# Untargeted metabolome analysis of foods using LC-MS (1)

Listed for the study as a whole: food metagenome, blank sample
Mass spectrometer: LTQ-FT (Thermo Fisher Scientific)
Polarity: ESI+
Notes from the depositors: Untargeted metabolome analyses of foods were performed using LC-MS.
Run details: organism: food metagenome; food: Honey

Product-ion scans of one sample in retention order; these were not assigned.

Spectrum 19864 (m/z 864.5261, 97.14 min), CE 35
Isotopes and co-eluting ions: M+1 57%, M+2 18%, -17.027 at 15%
847.3588 / 999; 848.3733 / 952; 743.2407 / 689; 744.3304 / 384; 699.2411 / 85;
477.3002 / 81; 329.1403 / 80; 639.2801 / 77; 656.5659 / 50; 759.3869 / 42;
330.3997 / 41; 804.3754 / 41; 478.2956 / 37; 567.3246 / 35; 251.2388 / 35;
612.3290 / 34; 611.3484 / 34; 520.7910 / 34

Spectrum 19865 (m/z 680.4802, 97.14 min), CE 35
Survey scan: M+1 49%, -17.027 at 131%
662.4670 / 999; 634.2079 / 232; 631.1674 / 181; 593.7364 / 180; 663.5593 / 170;
592.4125 / 134; 437.1793 / 84; 582.2615 / 78; 313.2655 / 76; 366.2585 / 60;
652.6266 / 60; 620.9430 / 52; 649.4742 / 43

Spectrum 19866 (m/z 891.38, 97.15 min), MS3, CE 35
504.8169 / 999; 787.2110 / 939; 741.2197 / 777; 503.2964 / 525

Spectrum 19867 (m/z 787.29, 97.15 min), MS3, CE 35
373.2480 / 999; 267.4489 / 851; 759.1100 / 759; 637.1960 / 742; 419.4379 / 506;
382.5760 / 280

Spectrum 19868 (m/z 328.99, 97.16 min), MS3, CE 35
216.1943 / 999; 212.8620 / 473; 156.8972 / 376; 272.9509 / 310; 216.9494 / 212

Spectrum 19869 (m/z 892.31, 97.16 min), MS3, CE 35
787.4362 / 999; 329.2935 / 226; 593.0080 / 202; 277.2218 / 199; 568.1771 / 192;
698.9412 / 155; 419.3814 / 139; 251.0925 / 113; 788.2827 / 110; 655.3480 / 103;
741.3741 / 103; 524.2979 / 103; 353.3426 / 89; 269.3887 / 65; 587.1418 / 63;
401.0489 / 61; 847.5491 / 54

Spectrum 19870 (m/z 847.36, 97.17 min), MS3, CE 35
743.3063 / 999; 652.1216 / 730; 476.9761 / 717; 802.1168 / 258; 611.0958 / 252;
431.2170 / 228; 655.2117 / 215; 567.7267 / 210; 639.4125 / 179; 699.4131 / 119;
308.9193 / 119; 504.7249 / 65; 313.0609 / 54

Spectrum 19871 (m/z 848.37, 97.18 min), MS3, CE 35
743.1101 / 999; 520.8635 / 797; 477.4177 / 572; 726.2538 / 375; 373.1461 / 272;
478.9728 / 153; 743.7253 / 138; 415.2524 / 107; 472.1230 / 91; 804.5452 / 80;
328.1639 / 71; 353.0721 / 65; 478.1148 / 45

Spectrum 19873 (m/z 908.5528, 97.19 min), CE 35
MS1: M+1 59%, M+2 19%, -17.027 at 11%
891.3616 / 999; 787.3772 / 476; 329.2696 / 102; 477.2639 / 89; 683.3881 / 77;
847.1451 / 46; 373.1846 / 40; 478.9502 / 28; 741.1395 / 26; 803.3696 / 25;
523.3715 / 18; 655.4066 / 18; 699.2822 / 17; 267.1911 / 16; 784.9124 / 14;
639.4741 / 14; 419.0667 / 14; 697.1409 / 14

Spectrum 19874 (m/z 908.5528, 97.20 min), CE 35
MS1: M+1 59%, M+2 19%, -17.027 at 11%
892.4600 / 999; 891.4697 / 667; 788.2608 / 492; 787.1859 / 325; 478.1717 / 222;
330.3242 / 148; 609.3104 / 140; 311.0197 / 82; 568.3091 / 65; 700.4448 / 64;
742.1749 / 60; 353.3649 / 57; 356.7828 / 57; 477.3679 / 51; 637.0872 / 46;
683.2786 / 41; 841.1640 / 40; 684.1583 / 40

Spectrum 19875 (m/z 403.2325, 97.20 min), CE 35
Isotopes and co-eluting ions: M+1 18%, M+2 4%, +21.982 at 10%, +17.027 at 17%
329.0695 / 999; 272.9060 / 192; 360.9419 / 117; 268.8488 / 50; 153.0374 / 41;
213.1369 / 33; 385.3783 / 25; 217.0428 / 18; 134.9257 / 15; 322.7527 / 12

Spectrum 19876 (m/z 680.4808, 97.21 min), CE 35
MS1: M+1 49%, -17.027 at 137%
422.1356 / 999

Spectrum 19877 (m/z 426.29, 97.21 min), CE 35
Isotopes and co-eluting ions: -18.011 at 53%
408.3330 / 999; 398.2548 / 302; 339.3568 / 253; 327.3223 / 233; 390.9591 / 199;
366.3726 / 168; 359.9015 / 150; 359.2490 / 150; 423.0799 / 146; 396.9441 / 138;
187.0943 / 133; 409.1760 / 128; 370.3630 / 120; 389.8232 / 118; 392.4146 / 110;
376.4247 / 99; 391.7749 / 86; 396.2157 / 83

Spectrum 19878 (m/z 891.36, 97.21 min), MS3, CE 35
787.2056 / 999; 477.0320 / 732; 803.2894 / 519; 635.3325 / 358; 847.0160 / 280;
373.4132 / 277; 787.8428 / 267; 353.3949 / 258; 873.3021 / 212; 759.3225 / 104

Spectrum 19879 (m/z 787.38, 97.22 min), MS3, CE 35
743.7304 / 999; 373.3475 / 722; 295.6549 / 452; 269.2107 / 325; 353.2299 / 322;
567.1024 / 317; 533.0596 / 302; 251.0817 / 277; 679.3967 / 195; 682.9125 / 152;
489.0566 / 143; 279.1079 / 98; 610.8978 / 89

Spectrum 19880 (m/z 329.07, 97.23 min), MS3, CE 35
272.7989 / 999; 213.0335 / 696; 268.7574 / 611; 217.0599 / 473; 184.5854 / 173;
199.2023 / 149; 156.8334 / 78

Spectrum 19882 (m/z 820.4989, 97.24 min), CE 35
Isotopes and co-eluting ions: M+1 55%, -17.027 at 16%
803.3494 / 999; 699.2886 / 749; 595.3728 / 112; 477.3238 / 97; 329.2874 / 55;
593.0995 / 47; 715.1993 / 34; 372.9368 / 32; 398.7766 / 31; 433.3350 / 28;
611.5816 / 28; 313.1014 / 26; 697.2362 / 25; 311.3550 / 24; 759.0660 / 22;
419.0659 / 17; 571.1727 / 17; 271.2278 / 16

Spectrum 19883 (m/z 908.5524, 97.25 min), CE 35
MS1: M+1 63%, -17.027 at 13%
892.3503 / 999; 891.3583 / 852; 788.3729 / 405; 787.3191 / 343; 329.1690 / 192;
684.1679 / 148; 741.8412 / 115; 478.1662 / 98; 311.3649 / 93; 521.5861 / 75;
804.3250 / 71; 330.2832 / 67; 277.3276 / 63; 503.8590 / 59; 683.2256 / 58;
309.2516 / 54; 314.9214 / 50; 477.1902 / 47

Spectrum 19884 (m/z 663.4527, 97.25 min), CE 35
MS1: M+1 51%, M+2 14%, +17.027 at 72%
607.4675 / 999; 551.2733 / 490; 495.3749 / 76; 645.4011 / 18; 631.4476 / 11

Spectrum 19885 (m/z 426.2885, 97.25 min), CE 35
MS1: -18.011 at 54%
408.2833 / 999; 281.3499 / 356; 339.2780 / 353; 390.6516 / 323; 409.2924 / 265;
380.0680 / 203; 291.1555 / 191; 266.9088 / 158; 247.0717 / 150; 366.0766 / 145;
382.3426 / 140; 161.0102 / 115; 144.9350 / 114; 278.9048 / 113; 304.2257 / 112;
211.1117 / 88; 239.2279 / 86; 163.1054 / 71

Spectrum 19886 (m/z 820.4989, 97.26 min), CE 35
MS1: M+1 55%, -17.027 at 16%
804.3264 / 999; 699.2967 / 399; 803.2064 / 390; 700.3994 / 322; 596.1558 / 76;
715.4100 / 64; 330.1608 / 56; 568.4388 / 51; 612.3756 / 48; 760.5383 / 46;
716.2571 / 44; 595.2773 / 44; 477.5746 / 37; 312.0893 / 34; 759.3013 / 30;
656.5542 / 27; 804.9323 / 27; 301.3169 / 27

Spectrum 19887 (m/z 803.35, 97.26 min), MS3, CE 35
699.2368 / 999; 759.2131 / 155; 419.2153 / 114; 595.4492 / 80; 477.0714 / 59;
415.3821 / 38; 489.3601 / 37; 554.2600 / 19

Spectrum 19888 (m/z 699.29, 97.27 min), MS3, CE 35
595.1889 / 999; 507.4158 / 687; 225.2505 / 469; 353.4262 / 382; 373.2975 / 377;
475.1477 / 339; 417.3668 / 257

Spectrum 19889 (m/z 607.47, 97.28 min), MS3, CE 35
551.3360 / 999; 495.0583 / 103; 495.7708 / 21; 534.8813 / 13

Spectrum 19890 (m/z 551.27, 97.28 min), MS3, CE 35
495.3906 / 999; 439.0315 / 34; 372.1108 / 32

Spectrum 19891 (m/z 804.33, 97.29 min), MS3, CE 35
760.1631 / 999; 699.1181 / 882; 328.2582 / 523; 595.4420 / 325; 478.4276 / 304;
715.0779 / 280; 699.8709 / 166

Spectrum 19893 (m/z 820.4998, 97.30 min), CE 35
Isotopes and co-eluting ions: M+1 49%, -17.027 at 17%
803.2211 / 999; 699.2728 / 512; 477.2862 / 82; 329.3396 / 73; 595.2558 / 65;
655.3211 / 50; 611.1943 / 35; 759.2447 / 30; 697.0801 / 21; 505.3093 / 20;
417.1172 / 18; 265.1406 / 18; 785.0606 / 17; 463.0192 / 16; 567.1434 / 14;
681.1736 / 13; 653.1219 / 13; 373.3762 / 12

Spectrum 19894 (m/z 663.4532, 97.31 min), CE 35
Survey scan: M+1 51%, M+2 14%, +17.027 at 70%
607.3240 / 999; 551.3296 / 457; 495.3679 / 50

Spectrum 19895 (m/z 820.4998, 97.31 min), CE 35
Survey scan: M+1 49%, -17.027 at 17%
804.2640 / 999; 700.3277 / 662; 803.3282 / 195; 699.1014 / 157; 697.0273 / 100;
401.2690 / 61; 568.4612 / 51; 236.9533 / 44; 478.9786 / 43; 373.9481 / 39;
655.4567 / 35; 477.8743 / 33; 300.1451 / 27; 656.6925 / 15

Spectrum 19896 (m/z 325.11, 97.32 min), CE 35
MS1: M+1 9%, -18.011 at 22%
288.8734 / 999; 269.2504 / 484; 307.2054 / 422; 268.1502 / 212; 144.9135 / 156;
211.0817 / 95; 271.0712 / 92; 279.1410 / 45; 240.8670 / 32; 164.8630 / 31;
265.2296 / 31; 253.1993 / 25; 249.0154 / 22; 297.2331 / 21; 198.9885 / 18;
243.2350 / 18; 234.9891 / 16; 114.8665 / 14
